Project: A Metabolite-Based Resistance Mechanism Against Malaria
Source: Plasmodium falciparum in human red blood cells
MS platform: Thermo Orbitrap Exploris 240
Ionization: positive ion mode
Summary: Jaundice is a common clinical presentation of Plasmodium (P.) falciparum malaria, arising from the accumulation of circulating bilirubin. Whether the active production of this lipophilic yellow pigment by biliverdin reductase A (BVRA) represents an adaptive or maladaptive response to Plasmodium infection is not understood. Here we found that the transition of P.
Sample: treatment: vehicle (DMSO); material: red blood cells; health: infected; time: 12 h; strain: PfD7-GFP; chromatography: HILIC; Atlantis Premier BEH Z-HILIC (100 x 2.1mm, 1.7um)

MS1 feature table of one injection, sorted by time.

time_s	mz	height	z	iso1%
919	890.0551	2.1e5	-	-
919	797.7905	2.1e5	-	-
919	798.5255	1.9e5	-	-
919	802.4717	1.7e5	-	-
919	893.5877	1.6e5	-	-
919	723.3355	1.4e5	-	-
919	837.1072	1.3e5	-	-
919	805.7400	1.3e5	-	-
919	794.5249	1.1e5	-	-
919	754.3973	7.1e4	-	-
919	93.5006	6.7e4	-	-
920	799.6856	2.0e5	-	-
920	839.1663	1.9e5	-	-
920	887.2891	1.8e5	-	-
920	799.8920	1.7e5	-	-
920	893.8175	1.5e5	-	-
920	894.4664	1.5e5	-	-
920	895.5829	1.4e5	-	-
920	885.6870	1.2e5	-	-
920	800.4725	1.1e5	-	-
920	885.4661	1.1e5	-	-
920	890.1733	9.3e4	-	-
921	805.5287	1.8e5	-	-
921	797.8944	1.5e5	-	-
921	839.1071	1.5e5	-	-
921	896.2904	1.3e5	-	-
921	843.1101	1.2e5	-	-
921	844.9978	1.1e5	-	-
921	845.7734	9.5e4	-	-
921	250.1773	7.0e4	-	-
921	801.6316	6.9e4	-	-
922	896.3483	1.2e5	-	-
922	755.7991	1.1e5	-	-
922	779.9733	7.7e4	-	-
923	759.2008	3.7e5	2	49
923	144.9565	1.6e5	-	-
923	850.1100	1.6e5	-	-
923	888.3509	1.5e5	-	-
923	845.7185	9.0e4	-	-
923	796.6329	8.8e4	-	-
924	889.8224	2.8e5	-	-
924	796.3147	2.8e5	-	-
924	799.9439	2.3e5	-	-
924	797.6848	2.2e5	-	-
924	798.8928	2.1e5	-	-
924	756.5497	1.9e5	-	-
924	721.0490	1.7e5	-	-
924	842.9990	1.7e5	-	-
924	796.0521	1.5e5	-	-
924	798.9465	1.4e5	-	-
924	800.4183	1.2e5	-	-
925	797.9989	2.6e5	-	-
925	798.6852	2.1e5	-	-
925	795.9986	2.0e5	-	-
925	850.3359	1.9e5	-	-
925	892.4698	1.4e5	-	-
925	798.6313	1.3e5	-	-
925	756.3509	1.3e5	-	-
925	892.5274	1.2e5	-	-
925	813.1088	1.1e5	-	-
925	802.3664	1.1e5	-	-
925	758.3998	1.0e5	-	-
926	846.5504	1.6e5	2	85
926	892.2925	1.6e5	-	-
926	844.1638	1.3e5	-	-
926	723.0953	1.3e5	-	-
926	157.1332	6.1e4	-	-
927	757.7012	1.6e5	-	-
927	800.2614	1.5e5	-	-
927	837.8306	1.3e5	-	-
927	800.5240	1.3e5	-	-
927	849.1639	1.2e5	-	-
927	845.6619	1.2e5	3	100
927	847.2753	1.1e5	-	-
927	888.4085	9.2e4	-	-
928	842.2771	3.1e5	-	-
928	888.0562	2.3e5	-	-
928	896.4074	1.8e5	-	-
928	805.6334	1.6e5	-	-
928	845.8281	1.2e5	-	-
928	795.5257	1.1e5	-	-
928	837.5532	1.1e5	-	-
929	839.4440	2.2e5	-	-
929	846.6637	1.7e5	-	-
929	756.3998	1.6e5	-	-
929	760.1972	1.6e5	-	-
929	844.9423	1.1e5	-	-
929	885.7410	1.0e5	-	-
929	886.4089	9.6e4	-	-
929	889.1767	9.6e4	-	-
930	756.6499	1.7e5	-	-
930	892.8199	1.4e5	-	-
930	721.6207	1.2e5	-	-
930	352.2452	7.8e4	-	-
930	887.7034	7.6e4	-	-
930	125.9860	3.8e5	-	-
930	894.1722	2.1e5	-	-
930	843.1645	2.1e5	-	-
930	839.5544	1.6e5	-	-
930	839.3859	1.3e5	2	88
